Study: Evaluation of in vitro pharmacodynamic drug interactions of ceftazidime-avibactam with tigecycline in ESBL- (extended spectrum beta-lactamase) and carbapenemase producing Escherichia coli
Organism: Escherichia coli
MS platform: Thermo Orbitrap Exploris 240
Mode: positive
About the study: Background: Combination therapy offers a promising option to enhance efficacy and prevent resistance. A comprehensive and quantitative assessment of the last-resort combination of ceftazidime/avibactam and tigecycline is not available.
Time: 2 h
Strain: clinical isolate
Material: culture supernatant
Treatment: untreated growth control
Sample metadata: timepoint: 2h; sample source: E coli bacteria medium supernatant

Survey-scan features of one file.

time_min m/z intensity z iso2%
15.57 416.2977 1.1e6 1 -
15.58 166.0860 4.1e6 - -
15.58 547.2903 7.6e5 2 -
15.63 166.0860 4.9e6 - -
15.63 70.0650 3.8e6 - -
15.63 118.0861 3.7e6 - -
15.63 147.1126 2.8e6 - -
15.63 120.0806 1.5e6 - -
15.63 120.0653 1.3e6 - -
15.63 132.0653 1.2e6 - -
15.63 74.0599 6.7e5 - -
15.63 115.0864 6.5e5 - -
15.63 293.1354 5.3e5 1 -
15.66 250.1218 5.7e5 - -
15.67 582.2986 4.0e6 2 -
15.67 618.8066 9.1e5 2 -
15.67 186.6377 6.5e5 - -
15.67 704.8486 5.1e5 2 -
15.69 194.6493 5.8e6 2 -
15.72 186.1361 3.8e6 - -
15.72 410.2735 5.5e5 1 -
15.75 147.1126 2.6e6 - -
15.77 402.2820 2.3e6 1 -
15.77 201.6446 9.2e5 2 -
15.78 458.7274 5.5e5 2 -
15.80 132.0653 1.0e6 - -
15.80 409.2303 5.2e5 1 -
15.89 118.0861 3.7e6 - -
15.89 72.0806 3.3e6 - -
15.92 526.2977 4.6e6 1 4
15.92 263.6526 9.2e5 2 -
15.93 100.0755 9.1e5 - -
15.93 133.1050 6.6e5 1 -
15.93 271.6613 5.7e5 2 -
15.93 374.2882 4.9e5 - -
15.95 375.2729 1.5e6 - -
15.97 179.1283 3.1e6 2 -
15.97 246.1810 1.7e6 1 -
15.97 396.2579 7.5e5 1 -
15.97 566.2723 5.3e5 2 -
15.98 72.0806 3.0e6 - -
15.98 381.2242 2.3e6 1 -
15.98 461.3078 6.4e5 1 -
16.00 84.0806 6.2e5 - -
16.00 191.1157 5.2e5 2 -
16.00 225.1444 5.0e5 - -
16.03 166.0861 4.5e6 - -
16.03 118.0861 3.5e6 - -
16.03 104.0705 2.0e6 - -
16.03 120.0653 1.4e6 - -
16.04 250.6574 6.2e5 2 -
16.06 259.1707 6.4e6 2 -
16.12 72.0806 3.6e6 - -
16.15 201.6447 2.6e6 2 -
16.15 303.2136 4.8e5 1 -
16.17 284.1714 2.0e6 1 -
16.18 118.0861 3.5e6 - -
16.18 147.1126 2.3e6 - -
16.20 166.0860 4.6e6 - -
16.20 413.2140 7.0e5 - -
16.21 72.0806 3.5e6 - -
16.21 150.0581 2.7e6 - -
16.21 133.0316 7.0e5 - -
16.24 461.3078 1.2e6 1 -
16.24 674.8383 9.0e5 2 -
16.27 100.0756 8.6e5 - -
16.27 369.1258 7.6e5 1 11
16.27 559.2646 4.8e5 2 -
16.30 309.1717 6.3e5 2 -
16.35 388.2916 1.1e6 1 -
16.37 156.5924 7.8e5 - -
16.38 120.0806 1.5e6 - -
16.38 84.0806 5.9e5 - -
16.40 312.1776 4.7e6 1 -
16.40 72.0806 3.4e6 - -
16.40 147.1126 2.2e6 - -
16.40 90.0548 1.7e6 - -
16.41 173.1339 5.2e5 2 -
16.43 166.0861 4.8e6 - -
16.49 70.0649 3.0e6 - -
16.50 447.2348 3.5e6 1 3
16.54 438.2709 9.5e5 1 -
16.55 374.2759 5.1e6 1 2
16.57 131.1177 6.2e5 - -
16.58 166.0861 4.8e6 - -
16.58 118.0861 3.6e6 - -
16.61 266.1610 1.3e6 - -
16.61 285.1688 7.1e5 1 -
16.61 306.1534 5.0e5 - -
16.64 207.1106 6.1e5 2 -
16.66 86.0963 6.7e6 - -
16.66 413.2141 2.7e6 1 -
16.70 365.2035 5.3e5 2 -
16.72 153.0326 7.7e5 1 -
16.75 110.0085 3.0e6 1 14
16.75 241.9994 9.2e5 1 29
16.75 128.0191 8.7e5 1 18
16.75 223.9888 7.7e5 1 27
16.75 123.0401 7.2e5 1 15
16.77 152.0358 1.2e6 1 7
16.77 265.0153 8.2e5 1 29
16.77 169.0456 5.8e5 1 22
16.81 86.0963 6.2e6 - -
16.83 577.7984 4.9e5 2 -
16.90 118.0861 3.3e6 - -
16.90 150.0581 2.3e6 - -
16.90 132.0653 1.0e6 - -
16.90 74.0599 6.2e5 - -
16.94 413.2251 2.1e6 1 -
16.94 683.8234 8.1e5 2 -
16.94 584.8117 5.0e5 2 -
16.98 284.1630 7.4e5 1 -
16.98 284.1608 7.2e5 1 -
16.98 589.3042 5.5e5 1 -
17.00 306.1532 1.3e6 1 -
17.00 567.3353 8.0e5 1 -
17.01 70.0650 3.4e6 - -
17.01 72.0806 3.3e6 - -
17.01 147.1126 1.9e6 - -
17.01 285.1686 1.7e6 1 4
17.01 90.0548 1.5e6 - -
17.03 156.0765 3.6e6 1 -
17.03 266.1609 1.6e6 1 -
17.03 117.0738 1.1e6 - -
17.03 322.1271 6.8e5 1 -
17.03 84.0806 5.4e5 - -
17.09 166.0860 4.6e6 - -
17.09 118.0861 3.5e6 - -
17.09 72.0806 3.4e6 - -
17.09 120.0653 1.4e6 - -
17.09 132.0653 1.1e6 - -
17.10 369.1990 5.2e5 1 -
17.17 491.7872 1.0e6 2 -
17.18 70.0650 3.6e6 - -
17.18 72.0806 3.4e6 - -
17.18 150.0581 2.6e6 - -
17.18 147.1126 2.0e6 - -
17.18 100.0755 9.0e5 - -
17.20 90.0548 1.7e6 - -
17.24 120.0653 1.3e6 - -
17.29 118.0861 3.7e6 - -
17.32 86.0963 6.7e6 - -
17.32 100.0755 9.4e5 - -
17.32 133.0315 6.9e5 1 -
17.33 72.0806 3.4e6 - -
17.33 147.1126 1.8e6 - -
17.33 120.0653 1.4e6 - -
17.37 404.2500 1.7e6 1 -
17.37 132.0653 1.2e6 - -
17.37 133.0315 7.1e5 1 -
17.37 74.0599 5.9e5 - -
17.38 100.0755 8.9e5 1 -
17.38 103.1228 6.3e5 - -
17.43 376.2551 6.2e5 1 -
17.44 74.0599 6.1e5 - -
17.46 104.0705 1.9e6 - -
17.46 147.1126 1.8e6 - -
17.46 120.0653 1.3e6 - -
17.46 132.0653 1.1e6 - -
17.46 131.1177 6.2e5 - -
17.49 438.2706 3.2e6 1 3
17.49 219.6390 7.9e5 2 -
17.52 147.1126 1.8e6 - -
17.52 90.0548 1.6e6 - -
17.52 74.0599 6.3e5 - -
17.57 166.0860 4.2e6 - -
17.64 72.0806 3.0e6 - -
17.64 104.0704 1.6e6 - -
17.69 74.0599 5.8e5 - -
17.72 131.1177 5.9e5 - -
17.75 86.0963 5.6e6 - -
17.75 118.0859 2.9e6 - -
17.75 120.0653 1.2e6 - -
17.77 147.1126 1.4e6 - -
17.78 303.2135 6.5e5 - -
17.81 72.0806 2.7e6 - -
17.81 74.0599 5.6e5 - -
17.86 72.0806 2.6e6 - -
17.86 104.0704 1.6e6 - -
17.88 133.0315 6.7e5 - -
17.88 131.1176 5.6e5 - -
17.89 86.0962 5.4e6 1 -
17.89 166.0860 4.5e6 - -
17.92 120.0653 1.4e6 - -
17.92 132.0653 1.0e6 - -
17.94 86.0963 5.5e6 1 -
17.94 147.1126 1.3e6 - -
17.97 70.0650 3.1e6 - -
17.97 133.0315 6.7e5 - -
17.98 72.0806 2.6e6 - -
17.98 104.0704 1.6e6 - -
18.00 86.0962 5.2e6 1 -
18.00 90.0548 1.7e6 - -
18.04 118.0860 2.9e6 - -
18.08 118.0860 2.9e6 - -
18.08 104.0704 1.6e6 - -
18.08 147.1126 1.1e6 - -
18.14 72.0806 2.4e6 - -
18.18 104.0704 1.6e6 - -
18.20 74.0599 5.5e5 1 -
